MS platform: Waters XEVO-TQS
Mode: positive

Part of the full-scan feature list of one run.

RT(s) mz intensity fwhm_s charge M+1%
291 181.111 1.9e7 177 - -
291 181.175 1.7e7 177 - -
291 181.239 1.5e7 168 - -
291 144.747 1.2e7 44 - -
291 459.903 1.2e7 104 - -
291 144.811 1.1e7 47 - -
291 145.195 1.0e7 28 - -
291 460.095 9.5e6 38 - -
294 179.062 2.0e7 177 - -
294 180.855 1.7e7 177 - -
294 459.839 1.5e7 152 - -
297 180.663 1.4e7 98 - -
297 349.223 1.0e7 41 - -
297 570.387 9.4e6 32 - -
301 180.983 1.8e7 177 - -
301 180.919 1.8e7 177 - -
301 799.151 1.1e7 76 - -
301 570.323 9.3e6 22 - -
301 799.215 8.8e6 16 - -
301 570.067 8.1e6 22 - -
304 362.730 1.9e7 191 - -
304 240.458 1.5e7 273 - -
304 180.599 1.2e7 73 - -
307 487.685 1.9e7 190 - -
307 402.355 1.1e7 22 - -
307 460.352 1.1e7 76 - -
307 542.542 1.1e7 54 - -
307 349.159 1.0e7 25 - -
307 362.794 9.9e6 32 - -
310 139.753 2.0e7 149 - -
310 139.561 1.5e7 101 - -
310 124.259 1.0e7 28 - -
310 124.195 9.7e6 47 - -
310 487.877 9.5e6 32 - -
313 140.137 2.2e7 142 - -
313 139.945 2.2e7 149 - -
313 140.201 2.1e7 133 - -
313 139.625 1.7e7 117 - -
313 240.522 1.3e7 101 - -
313 460.031 1.0e7 60 - -
313 460.480 9.6e6 28 - -
316 180.791 1.7e7 155 - -
316 239.946 1.5e7 270 - -
316 834.034 1.3e7 130 - -
316 124.003 1.1e7 66 - -
316 124.131 1.1e7 38 - -
316 123.875 9.9e6 51 - -
320 139.689 2.1e7 136 - -
320 180.727 1.5e7 155 - -
320 799.343 1.2e7 41 - -
320 124.067 1.1e7 60 - -
320 140.329 1.1e7 76 - -
320 686.627 9.9e6 35 - -
320 460.415 9.3e6 57 - -
323 123.811 1.0e7 38 - -
326 268.242 2.1e7 200 - -
326 542.158 1.2e7 98 - -
326 610.201 1.2e7 155 - -
326 239.818 1.2e7 165 - -
326 542.094 1.0e7 28 - -
326 349.095 8.7e6 25 - -
329 123.939 1.2e7 60 - -
332 798.511 1.1e7 44 - -
332 270.290 1.0e7 79 - -
332 542.478 9.9e6 47 - -
335 798.767 1.2e7 142 - -
335 799.215 1.1e7 63 - -
339 799.087 1.3e7 104 - -
339 798.895 1.1e7 98 - -
339 622.106 9.6e6 28 - -
339 388.656 9.3e6 25 - -
342 831.922 1.9e7 184 - -
342 831.858 1.7e7 174 - -
342 833.970 1.3e7 117 - -
342 610.137 1.3e7 146 - -
342 181.303 1.2e7 95 - -
345 487.749 1.6e7 194 - -
345 609.689 1.2e7 146 - -
345 542.286 1.1e7 85 - -
345 542.350 1.1e7 85 - -
345 460.095 9.2e6 28 - -
348 140.265 1.7e7 136 - -
348 387.824 1.4e7 276 - -
348 460.287 1.1e7 79 - -
348 402.419 1.1e7 104 - -
351 181.047 1.8e7 177 - -
351 388.528 1.5e7 245 - -
351 832.946 1.5e7 158 - -
351 760.683 1.4e7 172 - -
351 609.561 1.1e7 98 - -
354 358.633 1.1e7 136 - -
354 761.259 1.1e7 76 - -
354 516.170 9.9e6 25 - -
354 402.483 9.1e6 22 - -
358 179.126 2.2e7 177 - -
358 686.051 1.8e7 204 - -
358 178.678 1.7e7 177 - -
358 267.474 1.4e7 171 - -
358 833.842 1.3e7 127 - -
358 542.222 1.3e7 104 - -
358 798.511 1.2e7 57 - -
358 799.023 1.2e7 104 - -
358 761.195 1.2e7 104 - -
358 798.831 1.1e7 79 - -
361 179.318 1.5e7 174 - -
361 798.639 1.3e7 158 - -
361 610.073 1.2e7 184 - -
361 358.890 1.2e7 95 - -
361 402.035 1.1e7 35 - -
361 666.208 1.0e7 35 - -
364 269.650 1.8e7 188 - -
364 832.498 1.6e7 174 - -
364 761.131 1.4e7 155 - -
364 610.009 1.3e7 174 - -
364 358.441 1.3e7 156 - -
364 686.563 9.8e6 70 - -
367 759.339 2.2e7 191 - -
367 831.794 1.7e7 184 - -
367 358.761 1.3e7 123 - -
367 687.075 1.0e7 25 - -
367 710.310 9.6e6 16 - -
370 685.795 2.0e7 191 - -
370 685.667 1.8e7 197 - -
370 240.202 1.8e7 276 - -
370 268.306 1.6e7 194 - -
370 833.266 1.3e7 136 - -
370 359.082 1.1e7 32 - -
370 831.410 1.0e7 73 - -
373 178.870 2.0e7 174 - -
373 832.050 1.7e7 184 - -
373 832.626 1.6e7 171 - -
373 831.666 1.6e7 171 - -
373 832.562 1.6e7 161 - -
373 833.458 1.5e7 130 - -
373 833.202 1.3e7 139 - -
373 833.330 1.3e7 130 - -
373 831.474 1.3e7 142 - -
373 609.881 1.3e7 171 - -
373 833.394 1.2e7 142 - -
373 833.650 1.2e7 111 - -
373 358.505 1.2e7 85 - -
373 358.377 1.2e7 98 - -
373 834.098 1.2e7 98 - -
373 686.499 1.2e7 89 - -
373 798.959 1.2e7 95 - -
373 359.018 1.1e7 32 - -
373 609.625 1.1e7 133 - -
377 686.179 1.8e7 207 - -
377 832.690 1.7e7 149 - -
377 832.114 1.7e7 177 - -
377 832.754 1.7e7 168 - -
377 178.614 1.5e7 174 - -
377 833.010 1.4e7 161 - -
377 833.714 1.4e7 127 - -
377 833.586 1.4e7 123 - -
377 686.371 1.3e7 178 - -
377 359.594 1.2e7 149 - -
377 358.825 1.2e7 104 - -
377 686.691 1.1e7 44 - -
377 686.947 1.0e7 101 - -
377 252.813 9.9e6 35 - -
380 685.731 1.8e7 207 - -
380 831.730 1.7e7 174 - -
380 388.592 1.5e7 146 - -
380 833.138 1.4e7 133 - -
380 798.383 1.1e7 35 - -
383 686.307 1.5e7 185 - -
383 760.811 1.3e7 200 - -
383 610.265 1.1e7 130 - -
386 832.818 1.6e7 171 - -
386 609.817 1.4e7 146 - -
386 516.106 1.1e7 51 - -
386 610.329 1.0e7 114 - -
386 250.765 9.8e6 32 - -
389 757.419 2.0e7 185 - -
389 685.475 1.7e7 197 - -
389 686.243 1.5e7 210 - -
389 833.522 1.4e7 142 - -
389 609.945 1.3e7 177 - -
389 834.226 1.2e7 25 - -
392 832.434 1.8e7 171 - -
392 305.628 1.7e7 283 - -
392 757.355 1.6e7 181 - -
392 833.074 1.6e7 146 - -
392 760.555 1.5e7 200 - -
392 760.939 1.4e7 172 - -
392 239.882 1.4e7 273 - -
392 833.906 1.2e7 104 - -
392 834.162 1.1e7 82 - -
392 666.272 1.1e7 63 - -
392 799.407 9.1e6 16 - -
395 831.986 1.8e7 184 - -
395 832.370 1.5e7 184 - -
395 760.619 1.5e7 158 - -
395 609.753 1.4e7 155 - -
395 761.067 1.3e7 139 - -
399 831.538 1.6e7 149 - -
399 240.522 1.0e7 54 - -
399 750.826 9.0e6 16 - -
402 832.178 1.9e7 171 - -
402 832.306 1.7e7 180 - -
402 303.644 1.6e7 276 - -
402 832.882 1.5e7 158 - -
402 831.602 1.5e7 171 - -
402 833.778 1.4e7 104 - -
402 798.703 1.3e7 111 - -
402 686.435 1.2e7 108 - -
402 798.575 1.1e7 181 - -
402 388.656 1.1e7 35 - -
402 686.883 1.1e7 63 - -
402 358.697 1.1e7 149 - -
405 832.242 1.7e7 177 - -
405 683.362 1.3e7 120 - -
405 402.163 1.2e7 276 - -
405 402.099 1.2e7 264 - -
408 179.254 1.8e7 177 - -
408 402.227 1.2e7 242 - -
408 180.663 1.1e7 38 - -
408 542.414 9.7e6 25 - -
411 267.666 1.9e7 188 - -
411 267.538 1.6e7 188 - -
411 402.355 1.2e7 232 - -
411 709.798 8.9e6 32 - -
414 401.971 1.1e7 216 - -
414 270.290 9.8e6 38 - -
418 358.569 1.2e7 142 - -
418 162.033 1.1e7 32 - -
421 162.097 1.2e7 22 - -
421 751.146 1.1e7 64 - -
421 622.490 1.1e7 41 - -
424 267.602 1.9e7 185 - -
424 270.226 1.6e7 185 - -
427 178.934 2.0e7 177 - -
427 178.806 1.9e7 177 - -
427 178.742 1.9e7 177 - -
427 252.557 9.9e6 25 - -
430 445.885 1.2e7 162 - -
433 179.190 2.0e7 177 - -
433 358.505 1.1e7 47 - -
433 358.953 9.8e6 25 - -
437 798.703 1.3e7 19 - -
437 798.511 1.1e7 52 - -
437 305.692 9.4e6 25 - -
440 710.182 1.3e7 226 - -
440 402.291 1.3e7 264 - -
440 750.698 1.1e7 32 - -
440 751.018 1.0e7 49 - -
443 446.077 1.4e7 147 - -
443 358.377 1.2e7 39 - -
446 754.218 1.2e7 112 - -
446 750.890 1.1e7 121 - -
446 162.097 1.1e7 102 - -
452 666.144 1.4e7 213 - -
452 751.082 1.2e7 128 - -
452 710.566 9.6e6 99 - -
456 161.969 1.1e7 131 - -
456 445.757 1.1e7 105 - -
459 358.313 9.4e6 38 - -
462 709.733 1.1e7 102 - -
462 161.905 1.0e7 112 - -
462 710.630 8.8e6 87 - -
465 251.021 1.9e7 191 - -
465 251.085 1.8e7 150 - -
465 252.941 1.7e7 153 - -
465 666.208 1.4e7 147 - -
465 341.925 1.2e7 134 - -
465 341.349 1.0e7 22 - -
468 250.765 2.2e7 112 - -
468 250.893 2.0e7 169 - -
468 250.637 2.0e7 166 - -
468 250.957 1.9e7 162 - -
468 250.829 1.9e7 185 - -
468 250.701 1.9e7 150 - -
468 252.749 1.8e7 150 - -
468 252.813 1.7e7 156 - -
468 253.005 1.7e7 175 - -
468 489.989 1.7e7 232 - -
468 622.362 1.6e7 210 - -
468 709.990 1.6e7 197 - -
468 252.621 1.6e7 147 - -
468 144.747 1.5e7 55 - -
468 145.003 1.5e7 45 - -
468 145.067 1.4e7 58 - -
468 665.888 1.3e7 147 - -
468 341.477 1.2e7 109 - -
468 709.798 1.2e7 105 - -
468 621.722 1.2e7 140 - -
468 622.554 1.1e7 143 - -
468 445.821 1.1e7 134 - -
468 750.698 1.1e7 77 - -
468 446.397 1.0e7 33 - -
468 339.941 9.5e6 55 - -
468 339.685 8.8e6 30 - -
471 118.113 1.9e7 159 - -
471 117.985 1.9e7 118 - -
471 118.241 1.9e7 140 - -
471 490.245 1.7e7 235 - -
471 253.133 1.6e7 156 - -
471 117.793 1.6e7 42 - -
471 252.493 1.4e7 90 - -
471 341.733 1.3e7 124 - -
471 754.154 1.1e7 93 - -
471 750.762 1.1e7 112 - -
471 489.669 1.0e7 74 - -
476 341.541 1.2e7 118 - -
476 750.826 1.1e7 118 - -
476 750.634 1.1e7 115 - -
476 342.053 1.0e7 96 - -
476 534.605 9.4e6 83 - -
479 252.685 1.8e7 143 - -
479 253.069 1.7e7 153 - -
479 251.149 1.6e7 143 - -
479 251.213 1.3e7 99 - -
479 250.445 1.1e7 109 - -
479 161.777 9.7e6 63 - -
479 162.225 9.0e6 77 - -
482 250.573 1.7e7 147 - -
482 144.875 1.4e7 39 - -
482 144.811 1.3e7 71 - -
482 145.131 1.3e7 68 - -
482 145.195 1.3e7 23 - -
482 144.939 1.2e7 80 - -
482 253.261 9.6e6 33 - -
482 339.877 9.1e6 23 - -
485 252.877 1.9e7 150 - -
485 578.004 1.8e7 257 - -
485 490.373 1.6e7 213 - -
485 234.056 1.3e7 28 - -
485 233.864 1.2e7 28 - -
485 402.419 1.2e7 96 - -
485 233.928 1.2e7 25 - -
485 710.502 1.2e7 109 - -
488 534.157 2.0e7 185 - -
488 534.285 2.0e7 197 - -
488 534.349 1.9e7 235 - -
488 578.132 1.8e7 238 - -
488 533.837 1.7e7 166 - -
488 534.413 1.6e7 226 - -
488 533.773 1.5e7 159 - -
488 533.709 1.4e7 147 - -
488 490.437 1.4e7 140 - -
488 341.989 1.3e7 121 - -
488 578.580 1.2e7 112 - -
488 533.645 1.2e7 77 - -
488 753.962 1.1e7 77 - -
488 665.696 1.0e7 105 - -
488 341.349 8.5e6 38 - -
492 622.106 1.7e7 197 - -
492 621.914 1.7e7 204 - -
492 490.117 1.6e7 219 - -
492 665.824 1.4e7 153 - -
492 750.954 1.2e7 118 - -
495 150.253 2.1e7 99 - -
495 622.234 1.8e7 219 - -
495 622.298 1.7e7 242 - -
495 149.740 1.7e7 87 - -
495 621.850 1.7e7 156 - -
495 666.400 1.5e7 175 - -
495 710.246 1.3e7 204 - -
495 621.658 1.0e7 80 - -
498 150.189 2.1e7 99 - -
498 150.317 2.0e7 93 - -
498 622.170 1.7e7 245 - -
498 250.509 1.6e7 131 - -
498 149.676 1.4e7 80 - -
498 150.445 1.1e7 41 - -
498 754.026 1.0e7 90 - -
501 666.016 1.4e7 188 - -
501 666.464 1.4e7 115 - -
501 446.013 1.3e7 191 - -
501 754.474 1.2e7 66 - -
501 577.684 1.2e7 143 - -
501 666.592 1.1e7 54 - -
501 751.146 1.0e7 51 - -
504 118.177 1.8e7 143 - -
504 666.080 1.6e7 213 - -
504 578.388 1.6e7 248 - -
504 489.797 1.5e7 143 - -
504 117.921 1.5e7 60 - -
504 666.272 1.4e7 140 - -
504 666.336 1.4e7 162 - -
504 117.857 1.4e7 60 - -
504 117.793 1.3e7 57 - -
504 665.760 1.1e7 93 - -
504 117.729 1.1e7 44 - -
504 754.410 1.0e7 83 - -
507 118.049 1.9e7 150 - -
507 150.381 1.9e7 87 - -
507 578.516 1.3e7 140 - -
507 118.369 1.2e7 54 - -
507 578.644 1.0e7 57 - -
507 797.871 9.1e6 54 - -
510 149.932 2.1e7 99 - -
510 149.804 1.9e7 99 - -
510 534.029 1.9e7 191 - -
510 149.868 1.9e7 112 - -
510 622.426 1.5e7 172 - -
510 252.557 1.4e7 105 - -
510 446.141 1.3e7 169 - -
510 709.925 1.3e7 143 - -
